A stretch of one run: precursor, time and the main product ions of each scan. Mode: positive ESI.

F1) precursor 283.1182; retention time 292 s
| m/z | rel. int. |
|---|---|
| 105.073 | 11 |
| 115.060 | 10 |
| 119.050 | 100 |
| 120.043 | 11 |
| 120.056 | 10 |
| 139.078 | 10 |
| 145.106 | 11 |
| 155.084 | 11 |
| 161.135 | 12 |
| 178.076 | 20 |
| 182.098 | 11 |
| 183.124 | 16 |
| 198.068 | 12 |
| 199.030 | 11 |
| 200.074 | 10 |
| 210.132 | 10 |
| 214.061 | 14 |
| 227.133 | 11 |

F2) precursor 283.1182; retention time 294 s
| m/z | rel. int. |
|---|---|
| 183.176 | 14 |
| 240.233 | 100 |
| 241.236 | 6 |

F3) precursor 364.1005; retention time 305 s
| m/z | rel. int. |
|---|---|
| 119.049 | 6 |
| 136.023 | 7 |
| 152.016 | 4 |
| 157.061 | 5 |
| 167.087 | 9 |
| 170.076 | 5 |
| 185.096 | 14 |
| 186.100 | 5 |
| 195.086 | 6 |
| 198.067 | 10 |
| 213.093 | 100 |
| 214.100 | 11 |

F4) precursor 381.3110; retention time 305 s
| m/z | rel. int. |
|---|---|
| 105.043 | 17 |
| 109.099 | 35 |
| 119.047 | 28 |
| 147.078 | 17 |
| 154.115 | 20 |
| 157.096 | 22 |
| 167.083 | 23 |
| 167.992 | 48 |
| 172.105 | 19 |
| 188.145 | 17 |
| 195.112 | 16 |
| 213.092 | 100 |
| 218.098 | 17 |
| 244.109 | 22 |
| 298.187 | 23 |
| 305.066 | 19 |
| 310.179 | 21 |
| 362.185 | 23 |

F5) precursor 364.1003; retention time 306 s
| m/z | rel. int. |
|---|---|
| 105.071 | 7 |
| 112.108 | 6 |
| 119.045 | 7 |
| 136.022 | 15 |
| 164.024 | 8 |
| 170.073 | 7 |
| 179.102 | 9 |
| 185.097 | 24 |
| 195.081 | 7 |
| 198.068 | 6 |
| 201.162 | 8 |
| 213.094 | 100 |
| 214.096 | 10 |
| 232.120 | 7 |
| 244.108 | 8 |
| 257.225 | 14 |
| 281.219 | 7 |
| 296.202 | 6 |

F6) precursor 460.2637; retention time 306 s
| m/z | rel. int. |
|---|---|
| 244.110 | 100 |
| 245.113 | 22 |
| 326.188 | 12 |
| 360.172 | 27 |
| 361.177 | 7 |
| 460.263 | 11 |

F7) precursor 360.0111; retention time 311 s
| m/z | rel. int. |
|---|---|
| 134.065 | 8 |
| 145.070 | 9 |
| 148.111 | 14 |
| 150.127 | 23 |
| 167.039 | 9 |
| 189.046 | 10 |
| 223.040 | 9 |
| 234.153 | 8 |
| 247.219 | 100 |
| 248.216 | 25 |
| 254.216 | 9 |
| 278.156 | 10 |
| 311.215 | 8 |
| 315.041 | 7 |
| 343.151 | 8 |
| 357.207 | 9 |
| 357.257 | 10 |
| 358.242 | 12 |

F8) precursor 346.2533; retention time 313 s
| m/z | rel. int. |
|---|---|
| 107.053 | 5 |
| 118.066 | 93 |
| 119.070 | 10 |
| 130.067 | 9 |
| 144.082 | 5 |
| 147.119 | 5 |
| 200.143 | 91 |
| 201.150 | 15 |
| 262.160 | 46 |
| 263.165 | 8 |
| 264.177 | 49 |
| 265.179 | 12 |
| 344.240 | 50 |
| 346.253 | 100 |

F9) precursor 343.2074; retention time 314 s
| m/z | rel. int. |
|---|---|
| 118.067 | 50 |
| 119.063 | 8 |
| 130.067 | 9 |
| 145.128 | 4 |
| 183.089 | 4 |
| 183.118 | 5 |
| 186.147 | 5 |
| 187.110 | 13 |
| 200.144 | 50 |
| 209.094 | 6 |
| 223.112 | 6 |
| 260.146 | 8 |
| 260.202 | 6 |
| 262.160 | 100 |
| 263.164 | 23 |
| 264.178 | 26 |
| 265.160 | 36 |
| 266.160 | 8 |

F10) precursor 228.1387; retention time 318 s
| m/z | rel. int. |
|---|---|
| 111.041 | 12 |
| 119.084 | 15 |
| 122.060 | 27 |
| 128.057 | 13 |
| 135.083 | 9 |
| 140.999 | 5 |
| 146.062 | 100 |
| 147.061 | 29 |
| 155.088 | 14 |
| 167.000 | 11 |
| 179.086 | 8 |
| 183.112 | 8 |
| 198.050 | 4 |
| 203.092 | 11 |
| 205.948 | 8 |
| 223.939 | 7 |

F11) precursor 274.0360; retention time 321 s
| m/z | rel. int. |
|---|---|
| 107.049 | 16 |
| 167.995 | 100 |
| 168.997 | 13 |
| 169.994 | 7 |
| 170.996 | 5 |

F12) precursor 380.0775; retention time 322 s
| m/z | rel. int. |
|---|---|
| 95.087 | 21 |
| 119.052 | 11 |
| 132.050 | 14 |
| 133.092 | 13 |
| 165.070 | 21 |
| 167.087 | 17 |
| 167.992 | 100 |
| 168.993 | 22 |
| 185.096 | 22 |
| 191.090 | 15 |
| 213.093 | 74 |
| 214.095 | 14 |
| 216.091 | 11 |
| 219.075 | 11 |
| 229.105 | 14 |
| 231.116 | 27 |
| 311.151 | 24 |
| 378.175 | 12 |

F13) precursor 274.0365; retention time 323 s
| m/z | rel. int. |
|---|---|
| 103.101 | 21 |
| 105.072 | 16 |
| 107.050 | 35 |
| 111.085 | 26 |
| 121.103 | 17 |
| 125.082 | 18 |
| 130.030 | 42 |
| 149.031 | 15 |
| 156.083 | 20 |
| 162.061 | 29 |
| 167.997 | 100 |
| 169.986 | 23 |
| 183.124 | 15 |
| 189.980 | 14 |
| 194.121 | 20 |
| 231.176 | 16 |
| 272.171 | 19 |
| 272.200 | 19 |

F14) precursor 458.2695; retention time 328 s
| m/z | rel. int. |
|---|---|
| 116.070 | 9 |
| 119.085 | 5 |
| 187.109 | 5 |
| 223.114 | 6 |
| 244.112 | 23 |
| 265.158 | 100 |
| 266.162 | 27 |
| 343.206 | 63 |
| 344.206 | 12 |
| 360.172 | 6 |
| 373.135 | 9 |
| 391.142 | 16 |

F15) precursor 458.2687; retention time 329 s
| m/z | rel. int. |
|---|---|
| 111.044 | 6 |
| 119.089 | 11 |
| 173.086 | 6 |
| 213.094 | 5 |
| 223.112 | 8 |
| 225.097 | 8 |
| 244.108 | 28 |
| 247.112 | 5 |
| 265.159 | 100 |
| 266.167 | 15 |
| 275.075 | 5 |
| 337.113 | 13 |
| 343.207 | 57 |
| 344.211 | 18 |
| 355.122 | 8 |
| 360.178 | 13 |
| 373.139 | 12 |
| 391.145 | 33 |

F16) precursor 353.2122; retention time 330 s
| m/z | rel. int. |
|---|---|
| 117.067 | 4 |
| 147.113 | 8 |
| 161.126 | 5 |
| 199.141 | 6 |
| 215.087 | 4 |
| 244.087 | 5 |
| 245.224 | 9 |
| 255.209 | 34 |
| 256.212 | 8 |
| 273.221 | 100 |
| 274.227 | 31 |
| 305.195 | 5 |

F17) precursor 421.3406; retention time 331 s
| m/z | rel. int. |
|---|---|
| 95.080 | 16 |
| 107.044 | 24 |
| 119.047 | 26 |
| 129.094 | 18 |
| 133.097 | 17 |
| 152.023 | 24 |
| 196.164 | 27 |
| 213.124 | 18 |
| 252.208 | 17 |
| 258.183 | 42 |
| 278.247 | 22 |
| 337.115 | 36 |
| 337.157 | 17 |
| 338.117 | 17 |
| 355.130 | 46 |
| 373.135 | 28 |
| 375.107 | 18 |
| 391.141 | 100 |

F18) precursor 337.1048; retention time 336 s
| m/z | rel. int. |
|---|---|
| 95.087 | 6 |
| 103.076 | 69 |
| 104.079 | 13 |
| 117.073 | 7 |
| 120.077 | 6 |
| 131.088 | 5 |
| 135.084 | 6 |
| 145.097 | 5 |
| 157.088 | 7 |
| 172.076 | 7 |
| 175.131 | 14 |
| 194.123 | 5 |
| 213.068 | 5 |
| 255.212 | 7 |
| 257.167 | 7 |
| 267.069 | 7 |
| 287.153 | 6 |
| 337.107 | 100 |

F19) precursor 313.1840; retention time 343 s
| m/z | rel. int. |
|---|---|
| 104.063 | 10 |
| 105.031 | 10 |
| 105.073 | 17 |
| 131.093 | 9 |
| 141.000 | 14 |
| 145.065 | 15 |
| 159.013 | 19 |
| 159.124 | 11 |
| 161.093 | 9 |
| 171.129 | 12 |
| 188.117 | 10 |
| 242.158 | 13 |
| 242.251 | 15 |
| 253.196 | 26 |
| 268.265 | 75 |
| 269.266 | 13 |
| 282.280 | 100 |
| 283.274 | 11 |

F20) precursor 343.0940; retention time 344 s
| m/z | rel. int. |
|---|---|
| 100.074 | 4 |
| 165.977 | 13 |
| 228.033 | 5 |
| 234.006 | 10 |
| 261.015 | 100 |
| 262.019 | 9 |
| 263.008 | 5 |

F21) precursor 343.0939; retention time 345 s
| m/z | rel. int. |
|---|---|
| 95.085 | 4 |
| 96.045 | 5 |
| 100.075 | 6 |
| 101.080 | 4 |
| 117.067 | 5 |
| 159.081 | 5 |
| 165.979 | 15 |
| 184.168 | 5 |
| 224.180 | 4 |
| 229.099 | 6 |
| 234.006 | 12 |
| 261.015 | 100 |
| 262.020 | 20 |
| 263.014 | 7 |
| 308.291 | 7 |
| 309.292 | 6 |
| 341.210 | 4 |
| 341.305 | 8 |

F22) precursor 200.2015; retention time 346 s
| m/z | rel. int. |
|---|---|
| 102.086 | 14 |
| 103.093 | 13 |
| 115.078 | 8 |
| 115.982 | 10 |
| 116.111 | 12 |
| 117.068 | 11 |
| 119.090 | 3 |
| 125.039 | 10 |
| 143.082 | 15 |
| 147.082 | 10 |
| 155.089 | 9 |
| 157.103 | 21 |
| 166.084 | 7 |
| 166.986 | 16 |
| 167.205 | 5 |
| 194.066 | 10 |
| 194.937 | 9 |
| 200.204 | 100 |

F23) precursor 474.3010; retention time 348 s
| m/z | rel. int. |
|---|---|
| 265.159 | 100 |
| 266.160 | 21 |
| 343.205 | 38 |
| 344.211 | 13 |
| 351.129 | 9 |
| 369.143 | 6 |
| 387.151 | 11 |
| 405.162 | 12 |
| 430.219 | 8 |

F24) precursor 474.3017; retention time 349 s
| m/z | rel. int. |
|---|---|
| 205.100 | 5 |
| 206.125 | 4 |
| 209.095 | 5 |
| 265.160 | 100 |
| 266.162 | 27 |
| 343.209 | 45 |
| 344.212 | 13 |
| 351.133 | 32 |
| 352.137 | 7 |
| 369.144 | 18 |
| 370.151 | 5 |
| 387.156 | 27 |
| 388.152 | 4 |
| 389.146 | 6 |
| 405.161 | 39 |
| 406.163 | 7 |
| 423.180 | 10 |
| 430.226 | 7 |

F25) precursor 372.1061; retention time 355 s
| m/z | rel. int. |
|---|---|
| 107.052 | 5 |
| 175.017 | 5 |
| 266.064 | 100 |
| 267.066 | 18 |
| 268.067 | 4 |
| 292.206 | 8 |

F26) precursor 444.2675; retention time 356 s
| m/z | rel. int. |
|---|---|
| 117.071 | 6 |
| 244.115 | 32 |
| 245.119 | 5 |
| 360.176 | 44 |
| 361.176 | 13 |
| 362.152 | 7 |
| 362.192 | 100 |
| 363.195 | 25 |
| 364.205 | 34 |
| 442.248 | 9 |
| 444.268 | 31 |

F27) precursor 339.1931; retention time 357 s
| m/z | rel. int. |
|---|---|
| 105.023 | 65 |
| 119.086 | 91 |
| 121.062 | 59 |
| 121.101 | 62 |
| 123.118 | 64 |
| 128.107 | 67 |
| 149.130 | 100 |
| 173.084 | 66 |
| 175.079 | 78 |
| 211.113 | 67 |
| 212.149 | 76 |
| 231.178 | 67 |
| 256.212 | 78 |
| 269.164 | 57 |
| 275.231 | 62 |
| 325.187 | 58 |
| 337.120 | 64 |
| 337.251 | 56 |

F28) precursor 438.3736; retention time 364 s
| m/z | rel. int. |
|---|---|
| 107.090 | 6 |
| 123.158 | 5 |
| 135.113 | 5 |
| 143.087 | 4 |
| 175.149 | 4 |
| 187.111 | 4 |
| 195.115 | 6 |
| 221.099 | 5 |
| 221.135 | 6 |
| 223.113 | 4 |
| 265.158 | 100 |
| 272.024 | 5 |
| 341.131 | 6 |
| 341.268 | 5 |
| 343.207 | 35 |
| 438.369 | 13 |

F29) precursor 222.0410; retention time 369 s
| m/z | rel. int. |
|---|---|
| 107.082 | 13 |
| 111.007 | 15 |
| 115.060 | 21 |
| 119.089 | 14 |
| 129.067 | 15 |
| 143.073 | 100 |
| 144.081 | 15 |
| 154.071 | 14 |
| 163.106 | 14 |
| 166.985 | 65 |
| 167.996 | 47 |
| 173.044 | 21 |
| 179.986 | 15 |
| 189.060 | 16 |
| 206.081 | 17 |
| 218.104 | 14 |
| 220.114 | 43 |
| 222.038 | 22 |

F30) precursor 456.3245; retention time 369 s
| m/z | rel. int. |
|---|---|
| 107.051 | 4 |
| 114.128 | 6 |
| 136.924 | 4 |
| 154.936 | 5 |
| 193.102 | 5 |
| 218.160 | 4 |
| 249.092 | 4 |
| 265.159 | 100 |
| 266.159 | 15 |
| 267.162 | 5 |
| 279.177 | 7 |
| 343.205 | 61 |
| 344.212 | 7 |
| 374.197 | 5 |
| 376.168 | 7 |
| 376.209 | 18 |
| 409.311 | 5 |
| 456.330 | 4 |

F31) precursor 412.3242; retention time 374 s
| m/z | rel. int. |
|---|---|
| 95.087 | 26 |
| 100.114 | 32 |
| 109.100 | 28 |
| 119.049 | 67 |
| 147.043 | 44 |
| 149.134 | 28 |
| 167.992 | 34 |
| 177.124 | 21 |
| 207.992 | 35 |
| 245.095 | 25 |
| 259.210 | 21 |
| 286.189 | 22 |
| 293.193 | 21 |
| 295.210 | 33 |
| 312.238 | 100 |
| 313.222 | 96 |
| 314.222 | 26 |
| 412.321 | 50 |

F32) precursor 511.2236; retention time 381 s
| m/z | rel. int. |
|---|---|
| 117.061 | 3 |
| 216.143 | 3 |
| 250.054 | 4 |
| 251.054 | 4 |
| 283.039 | 61 |
| 283.090 | 3 |
| 284.039 | 9 |
| 285.038 | 8 |
| 296.046 | 4 |
| 312.290 | 4 |
| 361.123 | 3 |
| 365.112 | 13 |
| 366.110 | 4 |
| 367.115 | 3 |
| 429.146 | 66 |
| 430.147 | 19 |
| 431.139 | 11 |
| 511.221 | 100 |

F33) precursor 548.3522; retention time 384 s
| m/z | rel. int. |
|---|---|
| 107.050 | 4 |
| 206.154 | 5 |
| 265.159 | 100 |
| 266.164 | 22 |
| 343.206 | 89 |
| 344.210 | 20 |
| 548.353 | 7 |

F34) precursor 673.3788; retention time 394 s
| m/z | rel. int. |
|---|---|
| 101.060 | 13 |
| 111.044 | 34 |
| 129.056 | 23 |
| 147.068 | 6 |
| 155.070 | 62 |
| 173.082 | 100 |
| 174.085 | 12 |
| 193.123 | 7 |
| 211.136 | 30 |
| 217.111 | 20 |
| 255.161 | 47 |
| 345.156 | 15 |
| 348.287 | 23 |
| 401.216 | 25 |
| 402.219 | 8 |
| 445.244 | 18 |
| 573.291 | 7 |
| 673.383 | 13 |

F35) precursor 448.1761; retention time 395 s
| m/z | rel. int. |
|---|---|
| 121.111 | 4 |
| 124.118 | 4 |
| 167.999 | 8 |
| 206.151 | 8 |
| 215.085 | 5 |
| 216.094 | 6 |
| 231.073 | 5 |
| 232.044 | 10 |
| 233.043 | 8 |
| 265.200 | 5 |
| 273.054 | 4 |
| 289.064 | 4 |
| 339.075 | 4 |
| 404.189 | 33 |
| 405.191 | 6 |
| 445.322 | 4 |
| 446.318 | 5 |
| 448.177 | 100 |

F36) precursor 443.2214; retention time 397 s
| m/z | rel. int. |
|---|---|
| 100.039 | 7 |
| 119.060 | 15 |
| 119.083 | 7 |
| 155.017 | 100 |
| 156.020 | 6 |
| 157.011 | 5 |
| 184.043 | 14 |
| 195.138 | 5 |
| 210.063 | 12 |
| 228.072 | 19 |
| 254.178 | 5 |
| 265.158 | 16 |
| 266.162 | 6 |
| 272.060 | 52 |
| 343.203 | 5 |
| 382.205 | 13 |
| 383.201 | 5 |
| 440.327 | 5 |

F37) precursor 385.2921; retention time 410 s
| m/z | rel. int. |
|---|---|
| 107.057 | 2 |
| 109.077 | 2 |
| 133.105 | 2 |
| 143.082 | 2 |
| 146.927 | 2 |
| 162.079 | 2 |
| 167.996 | 3 |
| 168.046 | 2 |
| 169.051 | 2 |
| 173.132 | 3 |
| 179.065 | 4 |
| 201.128 | 2 |
| 245.102 | 2 |
| 265.150 | 2 |
| 312.239 | 2 |
| 382.345 | 2 |
| 383.330 | 2 |
| 385.294 | 100 |

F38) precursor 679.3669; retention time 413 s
| m/z | rel. int. |
|---|---|
| 119.086 | 1 |
| 170.102 | 1 |
| 211.202 | 2 |
| 283.265 | 5 |
| 284.269 | 1 |
| 301.217 | 1 |
| 323.205 | 2 |
| 325.211 | 1 |
| 335.304 | 2 |
| 345.221 | 1 |
| 359.242 | 1 |
| 376.243 | 15 |
| 377.247 | 3 |
| 377.312 | 1 |
| 379.232 | 2 |
| 499.290 | 1 |
| 619.361 | 1 |
| 679.367 | 100 |

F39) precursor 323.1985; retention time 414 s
| m/z | rel. int. |
|---|---|
| 96.095 | 100 |
| 98.070 | 50 |
| 105.071 | 84 |
| 106.075 | 54 |
| 107.095 | 44 |
| 109.113 | 47 |
| 124.122 | 45 |
| 133.107 | 54 |
| 149.134 | 55 |
| 177.174 | 47 |
| 189.159 | 65 |
| 204.182 | 61 |
| 259.240 | 44 |
| 271.243 | 50 |
| 308.149 | 44 |
| 321.181 | 66 |
| 321.224 | 78 |
| 323.201 | 48 |

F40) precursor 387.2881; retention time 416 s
| m/z | rel. int. |
|---|---|
| 105.072 | 31 |
| 121.082 | 14 |
| 125.107 | 13 |
| 133.102 | 12 |
| 147.120 | 14 |
| 165.070 | 13 |
| 167.104 | 12 |
| 215.082 | 17 |
| 265.161 | 17 |
| 305.131 | 12 |
| 312.240 | 12 |
| 341.179 | 25 |
| 345.224 | 18 |
| 359.187 | 30 |
| 385.154 | 13 |
| 385.295 | 37 |
| 385.367 | 37 |
| 387.285 | 100 |

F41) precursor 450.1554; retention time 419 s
| m/z | rel. int. |
|---|---|
| 107.049 | 9 |
| 135.081 | 100 |
| 136.084 | 8 |
| 316.083 | 10 |
| 394.095 | 6 |
| 450.156 | 16 |

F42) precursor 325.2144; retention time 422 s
| m/z | rel. int. |
|---|---|
| 109.103 | 38 |
| 111.118 | 13 |
| 114.072 | 11 |
| 119.086 | 22 |
| 121.100 | 16 |
| 133.090 | 12 |
| 137.135 | 9 |
| 143.087 | 11 |
| 161.134 | 9 |
| 179.179 | 10 |
| 198.188 | 9 |
| 215.181 | 10 |
| 246.151 | 12 |
| 273.261 | 20 |
| 310.315 | 24 |
| 313.161 | 10 |
| 323.185 | 11 |
| 323.242 | 100 |

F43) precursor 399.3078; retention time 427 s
| m/z | rel. int. |
|---|---|
| 109.102 | 2 |
| 117.070 | 3 |
| 157.100 | 2 |
| 159.119 | 1 |
| 167.004 | 2 |
| 167.143 | 1 |
| 175.149 | 1 |
| 195.016 | 1 |
| 217.102 | 1 |
| 233.098 | 2 |
| 314.158 | 1 |
| 317.009 | 2 |
| 354.281 | 2 |
| 357.226 | 1 |
| 375.161 | 2 |
| 396.358 | 1 |
| 397.368 | 3 |
| 399.307 | 100 |

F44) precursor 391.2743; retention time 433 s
| m/z | rel. int. |
|---|---|
| 167.998 | 5 |
| 309.197 | 100 |
| 310.200 | 19 |
| 391.274 | 65 |

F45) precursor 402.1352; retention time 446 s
| m/z | rel. int. |
|---|---|
| 95.091 | 9 |
| 117.073 | 19 |
| 119.087 | 100 |
| 131.087 | 6 |
| 167.992 | 21 |
| 193.105 | 9 |
| 208.110 | 9 |
| 219.101 | 6 |
| 235.133 | 21 |
| 250.067 | 17 |
| 282.036 | 6 |
| 284.055 | 59 |
| 285.050 | 8 |
| 319.309 | 6 |
| 361.260 | 7 |
| 382.320 | 6 |
| 400.297 | 13 |
| 400.389 | 17 |

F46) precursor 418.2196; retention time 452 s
| m/z | rel. int. |
|---|---|
| 117.070 | 57 |
| 118.072 | 8 |
| 119.084 | 26 |
| 167.994 | 100 |
| 168.998 | 11 |
| 169.990 | 13 |
| 171.139 | 20 |
| 284.056 | 6 |
| 300.141 | 8 |

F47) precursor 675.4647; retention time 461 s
| m/z | rel. int. |
|---|---|
| 117.072 | 15 |
| 119.082 | 10 |
| 133.105 | 15 |
| 242.156 | 13 |
| 306.177 | 17 |
| 365.286 | 17 |
| 393.089 | 14 |
| 525.172 | 12 |
| 581.243 | 59 |
| 582.236 | 9 |
| 594.313 | 28 |
| 595.321 | 16 |
| 596.316 | 9 |
| 616.384 | 10 |
| 637.308 | 14 |
| 638.307 | 9 |
| 673.404 | 13 |
| 675.466 | 100 |

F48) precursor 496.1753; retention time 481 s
| m/z | rel. int. |
|---|---|
| 117.068 | 7 |
| 119.086 | 100 |
| 120.090 | 6 |
| 133.103 | 4 |
| 167.996 | 7 |
| 248.109 | 8 |
| 249.113 | 5 |
| 262.124 | 6 |
| 300.050 | 8 |
| 315.172 | 9 |
| 378.098 | 30 |
| 379.105 | 6 |
| 380.095 | 4 |
| 418.129 | 9 |
| 494.284 | 6 |
| 496.176 | 47 |

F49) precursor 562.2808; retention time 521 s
| m/z | rel. int. |
|---|---|
| 177.164 | 6 |
| 189.131 | 5 |
| 231.175 | 4 |
| 233.152 | 6 |
| 247.206 | 100 |
| 248.209 | 19 |
| 339.233 | 4 |
| 356.118 | 11 |
| 562.276 | 15 |

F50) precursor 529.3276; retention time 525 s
| m/z | rel. int. |
|---|---|
| 100.112 | 8 |
| 167.993 | 29 |
| 245.226 | 5 |
| 263.236 | 8 |
| 280.263 | 9 |
| 362.341 | 100 |
| 363.345 | 29 |

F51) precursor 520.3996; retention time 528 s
| m/z | rel. int. |
|---|---|
| 131.083 | 4 |
| 149.097 | 6 |
| 163.110 | 9 |
| 181.124 | 7 |
| 190.122 | 12 |
| 191.108 | 21 |
| 209.120 | 10 |
| 232.131 | 11 |
| 250.144 | 100 |
| 251.143 | 18 |
| 278.138 | 11 |
| 296.151 | 11 |
| 297.158 | 6 |
| 366.368 | 7 |
| 408.272 | 11 |
| 409.277 | 6 |
| 520.401 | 18 |

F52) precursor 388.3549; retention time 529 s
| m/z | rel. int. |
|---|---|
| 304.175 | 100 |
| 305.178 | 12 |
| 306.172 | 8 |
| 308.297 | 7 |
| 386.252 | 58 |
| 386.357 | 7 |
| 388.361 | 22 |

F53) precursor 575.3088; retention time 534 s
| m/z | rel. int. |
|---|---|
| 151.035 | 5 |
| 187.113 | 5 |
| 233.112 | 59 |
| 234.115 | 7 |
| 265.159 | 100 |
| 266.165 | 18 |
| 267.165 | 6 |
| 343.206 | 83 |
| 344.211 | 26 |
| 575.310 | 19 |

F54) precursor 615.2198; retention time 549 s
| m/z | rel. int. |
|---|---|
| 167.993 | 75 |
| 168.996 | 7 |
| 169.992 | 7 |
| 430.222 | 6 |
| 448.235 | 100 |
| 449.236 | 29 |
| 450.236 | 9 |

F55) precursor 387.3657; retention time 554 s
| m/z | rel. int. |
|---|---|
| 117.070 | 11 |
| 153.113 | 12 |
| 157.103 | 21 |
| 159.119 | 11 |
| 167.999 | 59 |
| 183.012 | 13 |
| 192.138 | 11 |
| 194.092 | 10 |
| 222.135 | 16 |
| 222.188 | 13 |
| 246.095 | 11 |
| 249.239 | 12 |
| 260.207 | 11 |
| 315.202 | 11 |
| 342.217 | 11 |
| 372.266 | 12 |
| 385.355 | 48 |
| 387.362 | 100 |

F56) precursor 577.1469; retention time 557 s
| m/z | rel. int. |
|---|---|
| 165.978 | 8 |
| 173.134 | 9 |
| 187.111 | 61 |
| 188.116 | 9 |
| 201.164 | 7 |
| 215.180 | 11 |
| 229.160 | 7 |
| 243.175 | 32 |
| 244.178 | 7 |
| 261.129 | 11 |
| 354.096 | 14 |
| 355.098 | 4 |
| 382.162 | 8 |
| 410.160 | 100 |
| 411.162 | 28 |
| 412.159 | 9 |
| 577.144 | 21 |

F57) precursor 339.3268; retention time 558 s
| m/z | rel. int. |
|---|---|
| 135.118 | 4 |
| 149.133 | 4 |
| 256.264 | 100 |
| 257.265 | 16 |

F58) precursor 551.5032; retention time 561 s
| m/z | rel. int. |
|---|---|
| 95.088 | 28 |
| 96.091 | 18 |
| 101.098 | 15 |
| 125.113 | 13 |
| 141.071 | 20 |
| 151.151 | 16 |
| 157.104 | 14 |
| 163.028 | 13 |
| 173.133 | 13 |
| 191.144 | 15 |
| 191.179 | 21 |
| 198.133 | 13 |
| 308.286 | 17 |
| 334.315 | 14 |
| 384.277 | 15 |
| 451.360 | 13 |
| 549.521 | 17 |
| 551.501 | 100 |

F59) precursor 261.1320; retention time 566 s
| m/z | rel. int. |
|---|---|
| 167.079 | 11 |
| 173.104 | 10 |
| 184.120 | 12 |
| 185.103 | 11 |
| 204.163 | 9 |
| 219.111 | 10 |
| 246.120 | 7 |
| 254.894 | 9 |
| 261.130 | 100 |

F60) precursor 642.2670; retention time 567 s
| m/z | rel. int. |
|---|---|
| 128.107 | 10 |
| 142.124 | 9 |
| 156.139 | 7 |
| 167.994 | 10 |
| 215.047 | 5 |
| 259.243 | 7 |
| 308.295 | 100 |
| 309.299 | 23 |
| 364.360 | 25 |
| 384.325 | 13 |
| 475.279 | 27 |
| 476.281 | 5 |
| 477.282 | 5 |
| 639.520 | 5 |

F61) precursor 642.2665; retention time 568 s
| m/z | rel. int. |
|---|---|
| 167.995 | 6 |
| 308.296 | 100 |
| 309.300 | 17 |
| 310.305 | 4 |
| 364.356 | 5 |
| 475.282 | 22 |
| 476.277 | 5 |

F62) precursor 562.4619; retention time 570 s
| m/z | rel. int. |
|---|---|
| 119.092 | 20 |
| 146.111 | 13 |
| 147.121 | 17 |
| 151.156 | 14 |
| 163.146 | 21 |
| 231.121 | 15 |
| 251.048 | 100 |
| 252.046 | 28 |
| 282.290 | 12 |
| 308.299 | 25 |
| 310.304 | 15 |
| 377.190 | 31 |
| 378.196 | 23 |
| 394.351 | 24 |
| 503.322 | 24 |
| 559.467 | 17 |
| 560.390 | 17 |
| 562.455 | 38 |

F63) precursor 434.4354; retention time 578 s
| m/z | rel. int. |
|---|---|
| 97.066 | 17 |
| 97.106 | 18 |
| 109.102 | 30 |
| 133.101 | 18 |
| 145.099 | 18 |
| 167.991 | 23 |
| 209.131 | 21 |
| 251.183 | 23 |
| 252.230 | 18 |
| 261.253 | 18 |
| 269.225 | 18 |
| 279.206 | 19 |
| 306.145 | 18 |
| 307.225 | 18 |
| 379.382 | 25 |
| 432.372 | 29 |
| 432.424 | 33 |
| 434.434 | 100 |

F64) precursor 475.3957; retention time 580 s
| m/z | rel. int. |
|---|---|
| 95.086 | 6 |
| 109.100 | 7 |
| 111.121 | 6 |
| 121.103 | 6 |
| 123.116 | 6 |
| 149.134 | 5 |
| 161.130 | 5 |
| 163.067 | 6 |
| 163.157 | 6 |
| 167.992 | 8 |
| 175.152 | 9 |
| 176.149 | 7 |
| 177.072 | 6 |
| 177.166 | 5 |
| 423.383 | 7 |
| 425.419 | 6 |
| 473.381 | 55 |
| 475.395 | 100 |

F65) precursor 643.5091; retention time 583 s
| m/z | rel. int. |
|---|---|
| 95.090 | 4 |
| 123.123 | 4 |
| 177.090 | 100 |
| 178.089 | 6 |
| 193.122 | 34 |
| 235.168 | 4 |
| 282.273 | 4 |
| 337.234 | 26 |
| 364.358 | 76 |
| 365.357 | 11 |
| 365.394 | 4 |
| 386.336 | 4 |
| 497.381 | 27 |
| 498.391 | 7 |

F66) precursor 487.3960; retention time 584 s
| m/z | rel. int. |
|---|---|
| 97.104 | 14 |
| 117.072 | 15 |
| 135.122 | 14 |
| 147.124 | 14 |
| 167.977 | 15 |
| 175.062 | 19 |
| 175.148 | 24 |
| 190.076 | 14 |
| 219.214 | 14 |
| 243.224 | 14 |
| 255.207 | 22 |
| 273.255 | 17 |
| 298.314 | 26 |
| 329.237 | 15 |
| 403.276 | 38 |
| 437.415 | 14 |
| 485.382 | 81 |
| 487.396 | 100 |

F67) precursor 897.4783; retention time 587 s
| m/z | rel. int. |
|---|---|
| 107.052 | 8 |
| 149.066 | 8 |
| 163.116 | 33 |
| 225.102 | 8 |
| 267.123 | 10 |
| 304.168 | 8 |
| 351.107 | 7 |
| 415.169 | 14 |
| 416.164 | 11 |
| 472.242 | 10 |
| 563.230 | 100 |
| 564.230 | 70 |
| 565.257 | 18 |
| 619.295 | 79 |
| 620.298 | 26 |
| 675.354 | 75 |
| 676.372 | 18 |
| 729.292 | 8 |

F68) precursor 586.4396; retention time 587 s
| m/z | rel. int. |
|---|---|
| 362.190 | 16 |
| 363.189 | 4 |
| 418.245 | 34 |
| 419.256 | 11 |
| 474.310 | 100 |
| 475.263 | 5 |
| 475.310 | 20 |
| 476.310 | 7 |
| 530.370 | 31 |
| 531.370 | 7 |
| 558.009 | 9 |
| 586.446 | 6 |

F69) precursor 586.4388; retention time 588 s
| m/z | rel. int. |
|---|---|
| 324.214 | 5 |
| 362.191 | 16 |
| 418.251 | 41 |
| 419.256 | 13 |
| 455.990 | 5 |
| 474.312 | 100 |
| 475.316 | 29 |
| 476.318 | 5 |
| 530.377 | 22 |
| 531.380 | 9 |
| 558.015 | 27 |
| 584.512 | 5 |

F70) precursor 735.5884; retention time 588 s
| m/z | rel. int. |
|---|---|
| 115.077 | 7 |
| 163.108 | 9 |
| 164.113 | 10 |
| 164.158 | 7 |
| 251.152 | 6 |
| 279.138 | 9 |
| 280.145 | 9 |
| 391.263 | 100 |
| 392.261 | 30 |
| 409.268 | 17 |
| 493.406 | 6 |
| 521.402 | 21 |
| 539.398 | 8 |
| 540.403 | 9 |
| 623.472 | 9 |
| 651.527 | 14 |
| 732.412 | 7 |
| 735.589 | 20 |

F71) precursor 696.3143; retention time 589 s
| m/z | rel. int. |
|---|---|
| 100.113 | 5 |
| 167.992 | 7 |
| 196.167 | 6 |
| 245.231 | 5 |
| 280.267 | 5 |
| 362.339 | 100 |
| 363.343 | 32 |
| 529.326 | 22 |
| 530.336 | 9 |

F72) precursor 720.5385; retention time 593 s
| m/z | rel. int. |
|---|---|
| 135.111 | 6 |
| 175.116 | 5 |
| 234.142 | 8 |
| 278.134 | 11 |
| 324.145 | 10 |
| 342.140 | 5 |
| 436.261 | 7 |
| 452.305 | 8 |
| 453.225 | 7 |
| 496.292 | 29 |
| 497.295 | 8 |
| 502.411 | 5 |
| 548.396 | 10 |
| 566.394 | 6 |
| 593.374 | 12 |
| 608.414 | 38 |
| 609.416 | 18 |
| 720.536 | 100 |

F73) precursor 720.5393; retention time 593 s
| m/z | rel. int. |
|---|---|
| 195.005 | 15 |
| 251.041 | 10 |
| 260.130 | 24 |
| 278.125 | 15 |
| 324.139 | 17 |
| 328.082 | 12 |
| 436.270 | 20 |
| 452.301 | 18 |
| 453.214 | 22 |
| 496.292 | 22 |
| 497.286 | 17 |
| 523.463 | 10 |
| 548.387 | 13 |
| 593.374 | 26 |
| 608.413 | 57 |
| 609.428 | 32 |
| 717.564 | 11 |
| 720.542 | 100 |

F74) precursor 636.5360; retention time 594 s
| m/z | rel. int. |
|---|---|
| 100.116 | 11 |
| 173.133 | 100 |
| 174.135 | 14 |
| 177.163 | 11 |
| 185.133 | 20 |
| 189.130 | 9 |
| 216.136 | 9 |
| 255.212 | 23 |
| 334.304 | 12 |
| 335.309 | 14 |
| 336.326 | 35 |
| 354.337 | 70 |
| 355.341 | 18 |
| 364.354 | 20 |
| 365.357 | 10 |
| 378.374 | 9 |
| 522.378 | 15 |
| 636.535 | 8 |

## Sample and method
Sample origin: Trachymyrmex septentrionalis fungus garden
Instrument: maXis
Method: C18 UHPLC, maXis Q-TOF ESI
Material: fungus garden
Extract: DCM:MeOH 2:1
Dataset: 20180213 NSF FGA metadata MassIVE
Repository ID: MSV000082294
